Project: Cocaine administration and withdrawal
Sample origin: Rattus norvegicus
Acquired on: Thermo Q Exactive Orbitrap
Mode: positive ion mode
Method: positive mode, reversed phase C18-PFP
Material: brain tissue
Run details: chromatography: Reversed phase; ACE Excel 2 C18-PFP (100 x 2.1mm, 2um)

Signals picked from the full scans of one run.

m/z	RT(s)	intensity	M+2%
765.9	38	4.0e4	-
709.1	38	3.9e4	-
950.2	38	3.9e4	-
910.9	38	3.9e4	-
770.2	38	3.9e4	-
916.4	38	3.8e4	-
833.7	38	3.8e4	-
744.4	38	3.8e4	-
848.4	38	3.8e4	-
899.0	38	3.8e4	-
344.1	38	3.6e4	-
973.1	38	3.6e4	-
877.2	38	3.5e4	-
548.0	38	3.5e4	-
821.5	38	3.5e4	-
585.4	38	3.5e4	-
857.8	38	3.4e4	-
588.3	38	3.4e4	-
713.8	38	3.4e4	-
522.9	38	3.4e4	-
822.6	38	3.4e4	-
529.6	38	3.4e4	-
875.1	38	3.3e4	-
779.3	38	3.3e4	-
815.7	38	3.2e4	-
468.9	38	3.2e4	-
901.8	38	3.2e4	-
531.8	38	3.1e4	-
628.0	38	3.1e4	-
757.2	38	3.1e4	-
741.4	38	3.1e4	-
670.7	38	3.1e4	-
869.9	38	3.0e4	-
601.9	38	3.0e4	-
761.8	38	3.0e4	-
702.6	38	2.9e4	-
691.5	38	2.6e4	-
506.7	38	2.6e4	-
222.1	38	8.5e4	-
970.9	38	5.3e4	-
925.7	38	5.1e4	-
946.8	38	5.0e4	-
919.4	38	4.8e4	-
203.1	38	4.5e4	-
201.1	38	3.9e4	-
968.4	38	3.6e4	-
955.1	38	3.4e4	-
683.8	38	3.4e4	-
712.7	38	3.1e4	-
751.5	38	2.7e4	-
231.1	39	9.3e4	-
126.1	39	8.8e4	-
340.1	39	7.6e4	-
164.9	39	7.1e4	-
304.5	39	7.0e4	-
481.6	39	6.0e4	-
142.1	39	5.1e4	-
555.7	39	5.0e4	-
309.1	39	4.8e4	-
480.9	39	4.5e4	-
965.9	39	4.5e4	-
856.6	39	3.2e4	-
956.8	39	2.8e4	-
340.9	39	7.5e4	-
108.1	39	6.8e4	-
305.0	39	3.7e4	-
784.7	39	2.6e4	-
362.7	39	9.8e4	-
238.1	39	6.7e4	-
313.0	39	4.9e4	-
431.0	39	4.7e4	-
428.2	39	4.0e4	-
275.2	39	3.6e4	-
775.0	39	3.4e4	-
952.0	39	2.8e4	-
273.0	40	7.4e4	-
305.9	40	8.2e4	-
180.1	40	1.1e5	-
207.2	40	6.3e4	-
370.8	40	3.6e4	-
187.3	41	9.8e4	-
374.8	41	8.2e4	-
174.2	41	7.0e4	-
356.0	41	5.2e4	-
356.9	41	1.2e5	-
241.0	41	1.2e5	15
367.9	41	1.1e5	17
352.3	41	7.4e4	-
339.1	41	7.1e4	-
319.9	41	6.8e4	-
332.1	41	6.6e4	-
349.2	41	6.6e4	-
183.2	41	6.0e4	-
374.0	41	5.9e4	-
245.7	41	5.5e4	-
366.9	41	5.3e4	-
378.1	41	5.2e4	-
249.1	41	4.9e4	-
343.8	41	4.5e4	-
376.0	41	3.7e4	-
